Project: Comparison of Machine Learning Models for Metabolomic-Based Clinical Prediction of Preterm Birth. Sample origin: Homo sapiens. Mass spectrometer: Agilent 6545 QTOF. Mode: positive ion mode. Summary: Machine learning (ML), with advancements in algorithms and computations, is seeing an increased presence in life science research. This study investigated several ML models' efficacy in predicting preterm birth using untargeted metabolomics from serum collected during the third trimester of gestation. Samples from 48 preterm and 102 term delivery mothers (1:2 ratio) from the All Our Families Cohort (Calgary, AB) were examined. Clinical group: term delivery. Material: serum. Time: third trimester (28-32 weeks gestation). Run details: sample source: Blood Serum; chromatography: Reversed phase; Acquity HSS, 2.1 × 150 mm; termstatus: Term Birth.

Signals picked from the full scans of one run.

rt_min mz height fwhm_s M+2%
0.57 121.051 3.8e4 2 -
0.75 82.014 7.1e3 3 16
0.75 73.532 6.0e3 4 -
0.76 110.009 3.6e4 3 8
0.76 147.113 3.9e3 2 -
0.77 309.165 6.1e3 2 -
0.77 168.077 5.1e3 2 -
0.77 140.068 5.4e3 3 -
0.79 175.119 4.0e3 4 -
0.81 219.083 6.8e3 3 -
0.82 90.976 1.9e4 4 -
0.82 197.101 4.3e3 3 -
0.82 226.952 1.6e5 3 -
0.82 430.913 2.5e4 3 -
0.82 158.964 2.1e4 4 -
0.82 362.926 2.1e4 3 -
0.82 498.900 1.5e4 2 -
0.82 566.888 1.2e4 2 -
0.82 702.862 1.1e4 2 -
0.82 634.875 1.0e4 2 -
0.82 294.939 9.4e3 3 -
0.82 770.849 7.2e3 2 -
0.82 838.836 6.5e3 2 -
0.82 242.925 4.0e3 3 -
0.84 280.092 1.1e5 3 1
0.84 216.923 1.6e4 2 -
0.84 537.194 5.1e3 1 -
0.84 218.920 4.4e3 2 -
0.86 348.079 2.5e4 2 -
0.86 296.066 8.6e3 3 5
0.88 184.094 1.1e4 2 -
0.90 104.107 2.9e5 5 -
0.90 162.113 3.0e5 9 -
0.92 227.125 1.3e4 3 -
0.92 136.048 3.2e4 3 -
0.92 80.947 3.5e3 8 -
0.93 146.118 6.2e3 8 -
0.93 115.036 6.1e4 6 -
0.94 166.084 5.2e4 6 -
0.95 118.123 3.9e4 7 -
